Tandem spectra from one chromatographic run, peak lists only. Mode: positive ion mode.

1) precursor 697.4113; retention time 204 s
351.156	100
349.199	97
369.170	41
353.173	31
350.202	31
352.160	24
337.140	17
370.167	17
354.171	16
371.183	16
372.200	13
347.182	10
329.170	8
188.083	7

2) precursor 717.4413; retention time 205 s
371.182	100
369.168	85
337.141	32
339.158	32
372.186	31
370.171	24
338.144	17
351.154	16
373.190	15
375.219	11
353.173	10
253.127	7
390.198	7
245.079	7

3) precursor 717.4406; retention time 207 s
369.165	100
371.184	88
339.159	59
337.141	55
351.155	41
372.184	28
370.172	22
338.144	22
373.202	21
340.155	14
282.121	13
324.220	13
715.349	13
353.178	12

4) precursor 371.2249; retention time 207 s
369.169	100
339.158	86
337.142	38
282.122	36
284.141	29
191.068	25
353.175	22
354.180	21
338.142	20
245.075	19
341.166	16
310.183	15
356.195	15
351.159	15

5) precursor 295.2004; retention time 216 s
275.201	100
293.237	100
277.210	99
144.044	94
288.754	82
159.120	77
147.118	76
166.034	75
207.137	73
195.142	72
188.050	71
217.116	71
179.143	70
158.066	68

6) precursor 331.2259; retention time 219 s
329.173	100
195.117	56
329.228	55
215.144	39
255.175	38
311.098	30
222.140	30
197.135	28
146.109	27
331.225	27
157.065	27
156.095	26
199.152	26
199.113	25

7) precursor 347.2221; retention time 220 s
261.148	100
257.151	43
206.128	40
263.123	34
277.101	33
304.211	31
333.115	31
214.086	30
267.199	30
129.068	29
187.012	29
268.958	29
287.130	29
295.761	29

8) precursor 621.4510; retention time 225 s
619.373	100
109.077	85
307.133	83
506.212	79
377.222	75
451.133	75
492.602	75
333.203	73
125.096	72
301.117	70
371.275	70
344.118	69
146.071	65
455.199	65

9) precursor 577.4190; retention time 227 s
283.139	100
565.707	88
485.259	82
296.111	79
535.724	74
208.120	73
222.153	73
332.194	73
108.923	71
533.304	70
353.198	68
436.184	68
450.697	68
570.231	68

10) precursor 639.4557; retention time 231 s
331.187	100
332.192	39
333.200	13
335.179	12
219.070	11
357.199	11
334.202	9
341.098	9
336.673	7
436.196	7
175.213	7
262.014	7
358.222	7
360.206	7

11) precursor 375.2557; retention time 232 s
373.202	100
213.121	51
265.131	46
290.155	44
353.128	44
185.134	41
309.145	41
259.129	37
232.096	36
147.117	35
156.101	35
311.159	35
235.090	34
338.123	34

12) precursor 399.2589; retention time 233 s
353.174	100
321.132	88
259.132	83
201.045	76
304.165	69
307.121	67
339.154	67
313.135	64
397.103	64
183.029	63
353.214	62
382.277	60
397.195	60
322.209	56

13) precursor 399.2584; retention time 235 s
397.198	100
175.084	76
177.054	60
321.137	57
339.200	57
341.121	48
397.241	45
383.223	42
314.181	42
314.150	40
230.078	40
241.109	39
382.141	37
180.119	37

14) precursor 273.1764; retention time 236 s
271.187	100
143.082	13
213.124	13
95.084	11
91.050	10
197.022	10
161.095	9
179.078	9
213.045	9
107.084	8
233.151	8
135.082	8
201.158	7
210.965	7

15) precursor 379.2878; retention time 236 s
377.231	100
377.181	22
295.234	19
291.091	18
272.145	18
145.065	18
131.086	17
209.079	17
212.114	17
321.143	17
357.017	17
214.136	16
325.202	16
258.026	16

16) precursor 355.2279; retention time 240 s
175.131	100
219.170	79
103.076	78
293.201	74
133.066	64
291.199	64
288.912	61
119.083	60
320.138	59
275.206	57
189.107	56
181.125	55
335.873	55
156.101	52

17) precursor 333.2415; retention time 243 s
331.189	100
247.130	34
257.968	13
135.077	12
256.172	11
197.976	10
295.176	10
318.208	10
197.031	10
252.077	10
261.792	10
109.064	9
149.091	9
157.105	9

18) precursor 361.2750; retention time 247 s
359.239	100
313.181	22
264.225	19
226.950	18
207.119	17
195.131	17
151.077	17
303.193	17
187.113	16
299.204	16
255.180	16
267.069	16
242.113	15
250.230	15

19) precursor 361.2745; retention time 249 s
359.237	100
301.179	60
341.212	38
283.179	35
245.116	35
195.095	30
171.121	29
231.138	28
343.229	28
83.098	27
204.115	26
120.093	25
131.086	25
295.122	25

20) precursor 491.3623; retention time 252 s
331.954	100
382.180	97
397.167	90
208.123	82
237.114	78
385.056	78
211.116	76
218.926	76
376.266	76
253.086	74
279.142	72
416.295	69
425.179	69
120.074	68

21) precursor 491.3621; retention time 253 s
376.271	100
447.208	86
298.164	81
302.098	76
382.013	73
121.098	72
424.183	68
256.137	67
489.233	67
403.207	63
214.914	62
458.260	62
327.093	60
435.797	60

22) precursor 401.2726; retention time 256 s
367.108	100
399.214	92
399.135	90
339.192	81
340.121	49
323.115	41
368.111	39
340.193	27
326.106	25
341.118	24
280.104	21
339.124	19
355.146	19
296.130	18

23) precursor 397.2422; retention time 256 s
367.107	100
339.195	42
368.109	32
339.113	25
340.120	20
323.116	19
307.086	18
296.130	18
280.094	16
297.128	16
308.092	15
336.084	14
335.078	13
369.112	13

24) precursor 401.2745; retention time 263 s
367.107	100
399.134	57
323.119	39
399.211	39
340.117	38
368.111	35
296.126	32
280.101	27
335.079	23
339.112	17
308.094	17
339.198	16
109.097	15
281.099	14

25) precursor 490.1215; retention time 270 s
488.071	100
452.093	29
453.099	12
454.093	11
342.124	9
380.113	7
411.186	7
425.226	6
451.280	6
279.093	6
265.103	5
315.192	5
266.086	5
373.176	5

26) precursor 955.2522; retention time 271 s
490.068	100
488.071	70
452.094	37
492.063	27
454.092	25
491.070	24
489.075	17
494.057	16
342.124	16
453.096	9
635.180	8
253.137	8
795.339	7
688.360	7

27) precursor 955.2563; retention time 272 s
488.070	100
490.068	95
492.066	36
342.126	28
489.071	27
452.092	26
454.091	18
491.068	15
493.060	10
453.096	9
378.099	6
456.088	6
410.244	5
737.511	4

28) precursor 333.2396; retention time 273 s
331.187	100
128.067	42
109.066	37
131.084	32
235.152	32
149.063	31
203.107	31
256.259	31
123.042	30
277.931	30
218.129	29
245.123	29
258.282	29
213.130	27

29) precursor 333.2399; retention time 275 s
331.190	100
205.084	56
122.112	39
273.171	35
167.111	34
220.859	34
179.962	34
166.056	33
175.108	33
209.993	33
290.940	33
179.997	32
219.091	31
135.073	31

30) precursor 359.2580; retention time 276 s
357.202	100
357.172	23
279.209	17
281.190	17
331.995	17
238.075	16
201.102	15
315.164	14
119.051	14
134.108	14
275.158	14
311.129	14
281.224	14
182.056	13

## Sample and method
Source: Cyanobacteria
Acquired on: maXis
Preparation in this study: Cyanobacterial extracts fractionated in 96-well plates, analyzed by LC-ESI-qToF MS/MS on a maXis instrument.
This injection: method: LC-ESI-qToF MS/MS, maXis
Data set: Cyanobacteria
